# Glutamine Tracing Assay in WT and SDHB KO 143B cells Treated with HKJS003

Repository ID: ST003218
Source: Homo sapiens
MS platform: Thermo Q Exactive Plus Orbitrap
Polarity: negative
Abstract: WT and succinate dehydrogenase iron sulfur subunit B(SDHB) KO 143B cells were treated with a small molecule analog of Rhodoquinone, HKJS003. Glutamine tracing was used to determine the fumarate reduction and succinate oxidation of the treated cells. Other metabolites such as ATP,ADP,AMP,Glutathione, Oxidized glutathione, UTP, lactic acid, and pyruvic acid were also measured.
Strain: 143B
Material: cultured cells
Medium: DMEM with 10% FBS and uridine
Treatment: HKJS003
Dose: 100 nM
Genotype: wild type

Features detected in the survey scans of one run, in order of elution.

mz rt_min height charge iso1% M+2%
229.073 6.88 9.0e4 - - -
256.085 6.88 8.8e4 - - -
242.068 6.88 8.3e4 - - -
308.127 6.88 8.2e4 - - -
199.098 6.88 8.1e4 - - -
285.111 6.88 8.1e4 - - -
258.100 6.88 7.9e4 - - -
245.115 6.88 7.9e4 - - -
250.085 6.88 7.7e4 - - -
221.068 6.88 7.4e4 - - -
283.095 6.88 7.4e4 - - -
239.069 6.88 7.0e4 - - -
263.105 6.88 6.9e4 - - -
266.105 6.88 6.8e4 - - -
269.080 6.88 6.7e4 - - -
293.116 6.88 6.5e4 - - -
271.132 6.88 6.5e4 - - -
260.116 6.88 6.5e4 - - -
280.132 6.88 6.3e4 - - -
305.127 6.88 6.3e4 - - -
276.101 6.88 6.3e4 - - -
254.080 6.88 6.2e4 - - -
432.010 6.89 7.6e4 - - -
259.130 6.89 6.8e4 - - -
151.060 6.91 4.0e5 - - -
180.077 6.91 1.5e5 - - -
208.934 6.91 8.4e4 - - -
198.954 6.91 6.6e4 - - -
107.060 6.91 6.6e4 - - -
421.079 6.93 1.4e5 - - -
222.044 6.93 1.1e5 - - -
137.986 6.93 1.1e5 - - -
266.048 6.93 8.9e4 - - -
155.107 6.93 7.8e4 - - -
207.012 6.93 7.6e4 - - -
151.039 6.93 7.5e4 - - -
223.109 6.93 7.4e4 - - -
300.026 6.93 7.1e4 - - -
203.051 6.96 1.2e5 - - -
283.069 6.96 1.1e5 - - -
242.041 6.98 3.1e5 - - -
218.022 6.98 1.5e5 - - -
110.975 6.98 8.7e4 - - -
153.091 6.98 6.3e4 - - -
308.013 7.00 1.2e5 1 8 -
199.133 7.00 7.4e4 - - -
103.998 7.03 7.6e4 - - -
360.131 7.05 8.3e4 - - -
122.967 7.05 7.6e4 - - -
174.954 7.05 7.4e4 - - -
117.020 7.08 3.1e5 - - -
76.987 7.08 1.3e5 - - -
109.003 7.08 1.2e5 - - -
220.084 7.08 1.2e5 - - -
146.046 7.08 9.6e4 - - -
121.059 7.08 9.4e4 - - -
217.073 7.08 9.3e4 - - -
189.041 7.08 8.9e4 - - -
135.038 7.08 8.7e4 - - -
132.029 7.08 7.8e4 - - -
113.060 7.08 7.8e4 - - -
144.019 7.08 7.7e4 - - -
192.077 7.08 7.0e4 - - -
149.071 7.08 6.8e4 - - -
168.041 7.08 6.6e4 - - -
94.992 7.08 6.6e4 - - -
162.959 7.10 1.5e5 - - -
173.957 7.10 1.1e5 - - -
220.007 7.10 8.6e4 - - -
80.010 7.10 8.2e4 - - -
228.932 7.10 7.0e4 - - -
194.939 7.10 6.3e4 - - -
74.992 7.15 1.3e5 - - -
165.019 7.15 6.9e4 - - -
242.052 7.17 3.2e5 - - -
153.016 7.17 1.3e5 - - -
162.040 7.17 9.6e4 - - -
119.035 7.17 7.5e4 - - -
113.023 7.20 3.7e5 - - -
71.013 7.20 3.1e5 - - -
187.073 7.20 8.8e4 - - -
139.014 7.20 8.3e4 - - -
315.094 7.20 8.1e4 - - -
106.043 7.20 7.5e4 - - -
96.044 7.20 7.2e4 - - -
137.054 7.20 6.7e4 - - -
131.043 7.20 6.5e4 - - -
149.082 7.20 6.3e4 - - -
322.083 7.25 1.6e5 - - -
257.819 7.25 1.1e5 - - -
255.822 7.25 1.0e5 - - -
128.971 7.25 7.2e4 - - -
164.115 7.25 6.7e4 - - -
94.924 7.29 5.2e5 - - -
78.918 7.29 4.7e5 - - -
173.092 7.29 3.2e5 - - -
117.019 7.29 2.5e5 - - -
107.037 7.29 1.6e5 - - -
115.029 7.29 1.5e5 - - -
145.086 7.29 8.2e4 - - -
144.110 7.29 7.0e4 - - -
159.102 7.29 6.5e4 - - -
124.039 7.29 6.3e4 - - -
164.038 7.32 4.8e5 - - -
102.055 7.32 1.7e5 - - -
224.980 7.32 6.6e4 - - -
335.050 7.32 8.6e4 - - -
258.982 7.34 3.6e5 1 9 106
366.109 7.34 3.2e5 - - -
240.089 7.34 3.2e5 - - -
169.833 7.34 2.0e5 - - -
171.831 7.34 1.1e5 - - -
140.071 7.34 9.3e4 - - -
199.804 7.37 5.0e5 - - -
166.012 7.37 1.6e5 - - -
170.832 7.37 1.2e5 - - -
201.801 7.37 1.1e5 - - -
135.894 7.37 9.4e4 - - -
383.115 7.37 7.2e4 - - -
471.080 7.37 1.1e5 1 21 -
310.062 7.39 5.0e5 1 3 4
158.071 7.39 1.7e5 - - -
174.067 7.39 1.6e5 - - -
155.035 7.39 1.6e5 - - -
147.030 7.39 1.5e5 - - -
205.073 7.39 1.5e5 - - -
159.030 7.39 1.4e5 - - -
168.018 7.39 1.3e5 - - -
176.046 7.39 1.2e5 - - -
205.052 7.39 1.1e5 - - -
203.057 7.39 1.0e5 - - -
144.029 7.39 1.0e5 - - -
170.046 7.39 9.6e4 - - -
172.070 7.39 9.4e4 - - -
103.998 7.39 6.8e4 - - -
470.083 7.39 6.4e4 - - -
147.055 7.39 6.2e4 - - -
378.098 7.39 3.0e5 1 17 -
305.045 7.39 2.9e5 - - -
136.891 7.41 2.8e5 - - -
137.046 7.41 1.2e5 - - -
284.031 7.41 8.8e4 1 27 -
328.169 7.41 8.7e4 - - -
209.787 7.41 8.5e4 - - -
360.961 7.41 8.1e4 - - -
239.004 7.41 7.8e4 - - -
251.128 7.41 7.5e4 - - -
362.957 7.41 7.1e4 1 18 61
194.905 7.41 6.8e4 - - -
282.034 7.42 4.3e5 - - -
303.002 7.42 2.7e5 1 5 29
318.010 7.42 2.0e5 - - -
360.011 7.42 1.7e5 - - -
284.115 7.42 1.1e5 1 11 -
438.985 7.42 9.1e4 1 18 -
209.934 7.44 3.4e5 - - -
168.831 7.44 3.0e5 - - -
253.121 7.44 1.6e5 - - -
199.062 7.44 1.3e5 - - -
201.088 7.44 1.3e5 - - -
217.073 7.44 8.7e4 - - -
202.803 7.44 8.6e4 - - -
110.975 7.44 6.7e4 - - -
259.059 7.44 6.6e4 - - -
342.077 7.44 6.5e4 - - -
192.051 7.46 5.2e5 - - -
78.958 7.46 2.6e5 - - -
138.874 7.46 2.4e5 - - -
252.055 7.46 2.2e5 - - -
152.883 7.46 2.1e5 - - -
287.912 7.46 1.9e5 - - -
211.931 7.46 1.4e5 - - -
154.946 7.46 1.3e5 - - -
244.167 7.46 1.1e5 - - -
140.871 7.46 1.1e5 - - -
349.017 7.46 1.0e5 - - -
289.909 7.46 9.2e4 - - -
335.903 7.46 8.8e4 - - -
304.987 7.46 7.8e4 - - -
212.928 7.46 7.4e4 - - -
288.909 7.47 5.2e5 - - -
406.903 7.47 1.6e5 1 19 10
302.990 7.47 1.3e5 - - -
155.910 7.49 4.1e5 - - -
114.030 7.49 3.3e5 - - -
336.899 7.49 3.2e5 1 25 16
306.077 7.49 3.0e5 - - -
157.907 7.49 2.9e5 - - -
169.097 7.49 2.6e5 - - -
338.966 7.49 2.4e5 1 21 74
136.877 7.49 2.2e5 - - -
268.801 7.49 2.1e5 - - -
150.886 7.49 2.0e5 - - -
329.923 7.49 1.9e5 - - -
420.109 7.49 1.7e5 1 13 -
132.945 7.49 1.4e5 - - -
174.946 7.49 1.3e5 - - -
144.865 7.49 1.3e5 - - -
198.809 7.49 1.1e5 - - -
219.052 7.49 9.5e4 - - -
